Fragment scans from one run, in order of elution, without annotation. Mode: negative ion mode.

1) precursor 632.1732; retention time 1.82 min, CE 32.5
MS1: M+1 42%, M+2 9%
406.9278: 13;
511.1610: 45;
526.1724: 19;
533.3762: 14;
570.1754: 48;
602.1628: 100

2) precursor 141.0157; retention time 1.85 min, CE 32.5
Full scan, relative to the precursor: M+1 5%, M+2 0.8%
59.0122: 100

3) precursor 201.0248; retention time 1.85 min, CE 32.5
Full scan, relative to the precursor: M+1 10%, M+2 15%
59.0123: 100;
157.0345: 8;
159.0137: 4;
201.0248: 19

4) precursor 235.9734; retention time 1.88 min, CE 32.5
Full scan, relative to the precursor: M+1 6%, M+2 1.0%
59.0122: 100;
191.9823: 6;
208.9499: 3;
235.9739: 4

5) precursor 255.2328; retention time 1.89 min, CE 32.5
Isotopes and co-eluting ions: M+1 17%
255.2327: 100

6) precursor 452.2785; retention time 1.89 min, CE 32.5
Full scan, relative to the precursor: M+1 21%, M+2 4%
78.9575: 31;
140.0103: 28;
196.0373: 48;
237.2220: 100;
291.9943: 4;
378.2477: 5;
452.2779: 57

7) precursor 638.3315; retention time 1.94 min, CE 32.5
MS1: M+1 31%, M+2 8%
78.9574: 100;
87.0432: 3;
131.0338: 9;
152.9947: 54;
283.2639: 40;
419.2573: 6;
437.2661: 21;
551.2976: 13;
579.0956: 4;
610.9448: 4

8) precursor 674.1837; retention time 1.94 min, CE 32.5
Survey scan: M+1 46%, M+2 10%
79.0005: 7;
86.0966: 7;
87.0350: 8;
188.0738: 7;
256.8225: 9;
511.1563: 42;
526.1869: 17;
546.4747: 8;
570.1749: 23;
590.5443: 8;
602.1597: 100

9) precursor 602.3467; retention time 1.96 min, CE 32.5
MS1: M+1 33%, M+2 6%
59.0122: 16;
78.9573: 5;
152.9947: 4;
224.0703: 3;
242.0795: 6;
259.2430: 6;
303.2328: 100;
466.5414: 3;
528.3106: 7

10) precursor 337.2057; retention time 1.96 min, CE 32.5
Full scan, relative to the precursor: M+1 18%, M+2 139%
58.9658: 1;
67.0617: 2;
75.9424: 1;
79.9562: 2;
96.9585: 28;
131.0656: 2;
208.9914: 1;
337.2058: 100

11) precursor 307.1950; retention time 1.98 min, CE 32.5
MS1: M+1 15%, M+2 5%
96.9585: 68;
194.2088: 2;
307.1947: 100

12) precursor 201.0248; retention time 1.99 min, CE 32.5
59.0122: 100;
157.0348: 9;
201.0248: 23

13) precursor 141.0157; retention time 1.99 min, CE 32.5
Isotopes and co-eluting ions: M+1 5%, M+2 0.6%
59.0122: 100

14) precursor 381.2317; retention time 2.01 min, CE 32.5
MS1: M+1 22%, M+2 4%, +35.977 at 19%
74.9817: 2;
78.9574: 8;
96.9586: 22;
111.0169: 2;
155.8585: 2;
304.3444: 3;
381.2313: 100

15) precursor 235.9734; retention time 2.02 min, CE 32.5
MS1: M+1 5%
59.0122: 100;
60.0157: 4;
112.9725: 4;
191.9830: 8;
208.9499: 6;
211.8751: 3

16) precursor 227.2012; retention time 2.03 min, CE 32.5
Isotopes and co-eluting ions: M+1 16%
115.9445: 2;
175.1199: 2;
227.2011: 100

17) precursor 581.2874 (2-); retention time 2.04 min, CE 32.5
128.0340: 46;
143.0450: 56;
152.9946: 58;
160.0064: 20;
177.0329: 8;
179.0451: 13;
210.0875: 18;
254.0774: 25;
272.0891: 30;
280.2356: 11;
283.2640: 100;
284.2671: 8;
306.0767: 45;
419.2565: 29;
437.2670: 14;
485.1937: 9;
769.4686: 26;
770.4723: 12

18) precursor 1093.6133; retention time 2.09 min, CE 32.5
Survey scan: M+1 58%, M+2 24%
78.9575: 14;
127.0497: 12;
128.0339: 53;
143.0449: 60;
160.0063: 26;
179.0453: 18;
210.0877: 20;
254.0783: 21;
255.2328: 42;
272.0885: 37;
288.0659: 17;
291.1974: 15;
306.0763: 100;
309.2075: 14;
320.0916: 10;
772.5109: 31;
1034.5385: 21;
1093.6107: 22

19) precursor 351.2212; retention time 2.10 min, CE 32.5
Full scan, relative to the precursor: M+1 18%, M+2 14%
51.7565: 2;
54.0457: 2;
54.1679: 1;
56.1849: 2;
96.9585: 22;
145.4257: 2;
193.5905: 2;
351.2213: 100

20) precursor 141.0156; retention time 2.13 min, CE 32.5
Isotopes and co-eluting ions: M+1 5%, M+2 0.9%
59.0123: 100

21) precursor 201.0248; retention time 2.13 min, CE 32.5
59.0123: 100;
87.0071: 5;
157.0344: 8;
201.0248: 25

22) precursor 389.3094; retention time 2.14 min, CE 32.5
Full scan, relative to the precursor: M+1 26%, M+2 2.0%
59.0122: 100

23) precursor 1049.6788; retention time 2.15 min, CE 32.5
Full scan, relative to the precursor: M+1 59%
224.0690: 10;
255.2327: 100;
480.3094: 70

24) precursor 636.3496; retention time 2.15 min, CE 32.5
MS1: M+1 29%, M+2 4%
59.0123: 100;
69.0328: 3;
113.0230: 7;
141.0156: 86;
255.2329: 5;
283.2635: 5

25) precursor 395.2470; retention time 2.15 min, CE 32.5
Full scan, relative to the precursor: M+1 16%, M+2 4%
66.8784: 4;
78.9575: 5;
83.3805: 4;
91.5661: 5;
96.9586: 20;
106.2697: 5;
115.7388: 4;
124.6730: 4;
299.5330: 5;
395.2470: 100

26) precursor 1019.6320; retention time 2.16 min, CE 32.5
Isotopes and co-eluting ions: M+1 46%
78.9574: 23;
152.9946: 100;
171.0052: 4;
437.2675: 56;
524.2988: 13

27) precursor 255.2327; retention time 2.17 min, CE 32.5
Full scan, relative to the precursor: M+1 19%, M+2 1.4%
255.2327: 100

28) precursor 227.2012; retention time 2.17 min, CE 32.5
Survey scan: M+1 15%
50.8525: 1;
78.3561: 2;
91.5640: 3;
91.5698: 4;
142.7164: 2;
159.6978: 2;
227.2012: 100

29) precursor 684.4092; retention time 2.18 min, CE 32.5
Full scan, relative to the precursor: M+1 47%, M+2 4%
59.0121: 29;
84.9239: 4;
89.0313: 5;
115.0387: 100;
255.2329: 30;
523.1070: 5;
559.0388: 6;
614.7288: 6

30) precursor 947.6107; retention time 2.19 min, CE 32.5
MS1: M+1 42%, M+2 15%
196.0372: 11;
255.2325: 100;
312.3583: 4;
318.0800: 5;
452.2780: 42;
701.8746: 4;
722.0294: 4;
771.7476: 4

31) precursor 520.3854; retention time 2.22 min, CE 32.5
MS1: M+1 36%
59.0122: 27;
255.2327: 100

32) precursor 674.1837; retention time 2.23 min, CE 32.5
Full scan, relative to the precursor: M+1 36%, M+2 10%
69.9598: 12;
94.9660: 15;
128.0045: 13;
237.1808: 18;
318.1974: 20;
402.1285: 17;
428.7425: 17;
511.1605: 50;
602.1614: 100

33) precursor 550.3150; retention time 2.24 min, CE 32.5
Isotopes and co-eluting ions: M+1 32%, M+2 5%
59.0122: 14;
78.9575: 7;
115.0386: 100;
119.9510: 5;
140.0107: 7;
143.0455: 5;
152.9943: 17;
173.1301: 5;
192.2009: 6;
255.2324: 41;
412.3875: 7;
452.2755: 6

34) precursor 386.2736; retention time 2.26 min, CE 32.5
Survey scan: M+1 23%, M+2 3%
105.1274: 90;
118.8836: 87;
193.9389: 96;
202.9018: 100

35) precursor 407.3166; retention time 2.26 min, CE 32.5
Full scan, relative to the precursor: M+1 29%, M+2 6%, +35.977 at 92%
95.0484: 9;
123.9095: 5;
136.0731: 4;
139.0387: 100;
144.9493: 5;
175.1001: 5;
179.9435: 5;
261.8668: 6;
305.2990: 6;
313.8976: 5;
318.0424: 5

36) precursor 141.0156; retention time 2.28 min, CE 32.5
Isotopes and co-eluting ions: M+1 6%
59.0122: 100

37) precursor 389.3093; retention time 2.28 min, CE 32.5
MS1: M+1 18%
59.0123: 100

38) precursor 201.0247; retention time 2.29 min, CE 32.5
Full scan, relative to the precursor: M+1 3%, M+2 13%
59.0122: 100;
87.0074: 4;
157.0346: 10;
159.0137: 5;
201.0247: 22

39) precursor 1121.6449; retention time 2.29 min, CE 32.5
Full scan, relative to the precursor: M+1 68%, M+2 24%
78.9574: 19;
127.0495: 17;
128.0337: 73;
143.0450: 95;
160.0059: 22;
210.0883: 32;
254.0784: 36;
272.0882: 51;
283.2638: 36;
286.1063: 15;
288.0672: 17;
306.0764: 100;
309.2083: 16;
705.4178: 15;
800.5450: 49;
941.7011: 16;
1062.5620: 22;
1121.6367: 20

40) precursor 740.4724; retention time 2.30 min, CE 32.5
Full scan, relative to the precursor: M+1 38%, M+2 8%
59.0122: 11;
78.9577: 4;
141.0657: 3;
170.7900: 3;
171.1016: 100;
185.1169: 9;
255.2332: 43;
284.9133: 3;
626.1589: 3;
634.4141: 9;
666.4376: 4

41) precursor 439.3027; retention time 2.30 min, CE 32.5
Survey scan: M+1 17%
55.0853: 4;
78.9574: 60;
134.9823: 5;
140.0103: 49;
141.0148: 5;
162.0154: 5;
378.2494: 19;
439.3022: 100

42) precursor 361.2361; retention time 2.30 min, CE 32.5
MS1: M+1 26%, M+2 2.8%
59.0122: 20;
197.1863: 4;
201.8066: 3;
279.2328: 100;
308.0816: 4

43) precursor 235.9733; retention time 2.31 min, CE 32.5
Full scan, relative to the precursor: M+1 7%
59.0123: 100;
79.9380: 5;
132.0473: 4;
176.0089: 4;
191.9834: 8

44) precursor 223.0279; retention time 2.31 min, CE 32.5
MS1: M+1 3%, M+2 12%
50.9634: 2;
59.0123: 21;
139.9894: 3;
223.0278: 100

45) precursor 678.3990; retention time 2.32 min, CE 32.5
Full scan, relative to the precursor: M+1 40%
78.9575: 35;
79.0845: 5;
125.1038: 7;
152.9948: 56;
160.8856: 6;
171.1015: 49;
273.8340: 7;
283.2642: 100;
314.2897: 6;
363.3831: 8;
419.2564: 15;
591.3663: 11;
643.9327: 7

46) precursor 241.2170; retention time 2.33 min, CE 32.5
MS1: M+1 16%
59.0123: 2;
91.0657: 2;
139.1543: 2;
225.0262: 7;
241.2170: 100

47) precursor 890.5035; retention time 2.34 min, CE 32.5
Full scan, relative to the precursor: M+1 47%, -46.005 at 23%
78.9574: 74;
80.8839: 6;
81.9823: 5;
152.9945: 58;
190.9918: 6;
283.2643: 100;
286.8990: 6;
294.9255: 6;
296.7624: 7;
379.2388: 6;
419.2570: 19;
437.2659: 11;
517.8910: 7;
803.4744: 43

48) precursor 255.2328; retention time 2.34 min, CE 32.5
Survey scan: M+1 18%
255.1911: 1;
255.2327: 100;
255.2880: 1

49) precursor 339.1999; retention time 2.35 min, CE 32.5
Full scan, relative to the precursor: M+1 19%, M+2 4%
51.9353: 1;
183.0113: 10;
339.2000: 100

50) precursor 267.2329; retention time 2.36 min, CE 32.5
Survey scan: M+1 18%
50.9695: 1;
221.1671: 2;
267.2329: 100

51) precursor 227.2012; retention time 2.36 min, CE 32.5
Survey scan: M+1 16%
57.0245: 2;
57.0327: 2;
71.9498: 2;
80.0088: 2;
163.0036: 3;
174.1054: 3;
227.2012: 100

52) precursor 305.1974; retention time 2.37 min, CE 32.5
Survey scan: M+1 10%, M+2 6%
59.0122: 16;
62.0718: 4;
141.0158: 14;
154.9035: 4;
155.1532: 5;
163.0780: 7;
219.0874: 87;
234.1530: 5;
289.1662: 50;
305.1970: 100

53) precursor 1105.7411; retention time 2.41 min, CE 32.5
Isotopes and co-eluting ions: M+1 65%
224.0692: 9;
283.2640: 100;
508.2641: 3;
508.3406: 80

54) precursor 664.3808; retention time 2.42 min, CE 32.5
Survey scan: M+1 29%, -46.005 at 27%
59.0123: 100;
141.0156: 83;
144.0856: 7;
239.8197: 8;
318.2473: 8;
479.3760: 8

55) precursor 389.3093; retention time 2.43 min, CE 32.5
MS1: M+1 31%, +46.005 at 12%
59.0123: 100

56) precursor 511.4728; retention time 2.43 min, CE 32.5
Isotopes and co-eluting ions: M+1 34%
255.2327: 100

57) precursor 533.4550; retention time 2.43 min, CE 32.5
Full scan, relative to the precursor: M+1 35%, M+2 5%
255.2328: 100;
533.4550: 12

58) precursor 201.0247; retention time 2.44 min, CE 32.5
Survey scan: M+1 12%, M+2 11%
59.0123: 100;
87.0073: 6;
157.0346: 7;
201.0244: 15

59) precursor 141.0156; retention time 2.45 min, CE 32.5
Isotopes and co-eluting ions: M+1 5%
59.0122: 100

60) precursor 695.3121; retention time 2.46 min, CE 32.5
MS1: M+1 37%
59.0122: 100;
78.9575: 3;
695.3121: 15

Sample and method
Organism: Homo sapiens
Acquired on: Thermo Q Exactive Orbitrap
Extract: methanol
Method: reversed-phase C18, negative mode
Clinical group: healthy control
Material: whole blood
Sample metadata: disease state: Healthy control; sample source: Whole blood
Title: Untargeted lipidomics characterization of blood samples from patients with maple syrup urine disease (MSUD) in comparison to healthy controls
